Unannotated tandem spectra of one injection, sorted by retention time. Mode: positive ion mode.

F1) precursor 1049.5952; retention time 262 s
mass	Rel. Int.
197.1307	56.5
205.1200	48.0
280.1637	72.6
298.1754	52.3
448.2317	49.5
572.3237	71.1
572.8334	100.0
716.9242	54.0
862.4749	77.0
863.4769	48.9

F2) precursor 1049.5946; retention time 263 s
mass	Rel. Int.
136.0756	62.0
169.1342	62.9
205.1187	72.7
230.1160	62.0
280.1666	73.3
298.1760	63.9
426.2331	87.8
572.3273	100.0
729.3981	80.4
862.4809	62.1

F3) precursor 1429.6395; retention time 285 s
mass	Rel. Int.
226.1171	72.5
323.1700	24.6
388.1649	100.0
436.2548	48.7
487.2341	79.6
511.2826	32.6
624.3679	26.4
784.9423	25.4
862.4716	24.1
922.4805	37.6

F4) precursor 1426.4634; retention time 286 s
mass	Rel. Int.
226.1177	70.7
323.1683	32.9
388.1675	100.0
436.2522	74.1
487.2307	94.1
511.2828	37.3
624.3738	35.3
922.4820	45.2
923.4866	29.4
1144.6544	30.3

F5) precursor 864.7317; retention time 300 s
mass	Rel. Int.
110.0724	21.7
115.0864	17.9
169.1320	21.7
183.1472	39.2
198.1220	22.4
211.1437	19.3
226.1172	100.0
323.1696	37.9
354.1787	21.6
624.3693	21.6

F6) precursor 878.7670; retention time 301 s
mass	Rel. Int.
169.0955	22.1
183.1478	41.1
211.1422	47.2
215.1353	21.3
226.1185	100.0
244.1297	23.5
323.1692	20.3
327.1672	26.2
367.2317	33.4
697.3741	21.3

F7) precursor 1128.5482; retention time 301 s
mass	Rel. Int.
169.1350	30.7
183.1467	34.5
198.1238	26.0
211.1445	60.3
226.1181	100.0
268.1671	42.6
323.1723	30.2
367.2304	25.8
436.2529	35.2
480.3152	33.6

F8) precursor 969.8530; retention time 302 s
mass	Rel. Int.
110.0702	21.4
169.1347	31.5
183.1491	45.0
198.1237	23.2
211.1446	32.2
226.1180	100.0
227.1037	19.0
282.1801	20.1
323.1714	23.0
624.3647	23.1

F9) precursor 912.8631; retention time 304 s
mass	Rel. Int.
101.0727	23.4
183.1478	53.8
198.1232	24.8
211.1443	39.9
226.1183	100.0
323.1708	30.5
354.1733	23.4
470.2393	20.5
598.2974	29.3
624.3726	19.9

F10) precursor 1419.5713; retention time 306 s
mass	Rel. Int.
198.1240	21.0
211.1442	36.1
226.1183	100.0
227.1169	23.5
323.1678	32.2
339.2037	34.0
436.2544	57.6
437.2639	25.4
511.2823	24.1
624.3673	23.9

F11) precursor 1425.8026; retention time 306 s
mass	Rel. Int.
183.1505	47.4
211.1424	43.9
226.1164	100.0
408.2568	27.2
436.2588	55.9
437.2540	25.8
511.2893	40.4
598.2958	28.2
624.3702	44.6
862.4918	30.5

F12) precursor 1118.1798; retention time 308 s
mass	Rel. Int.
183.1487	41.2
198.1228	32.3
211.1425	41.9
226.1180	100.0
323.1678	30.3
367.2363	22.5
436.2561	31.7
470.2421	32.3
511.2832	29.8
598.3041	26.2

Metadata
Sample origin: Homo sapiens
Instrument: maXis
Extract: methanol-water (4:1)
Method: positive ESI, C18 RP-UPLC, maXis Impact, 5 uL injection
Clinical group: healthy
Material: breast milk
Repository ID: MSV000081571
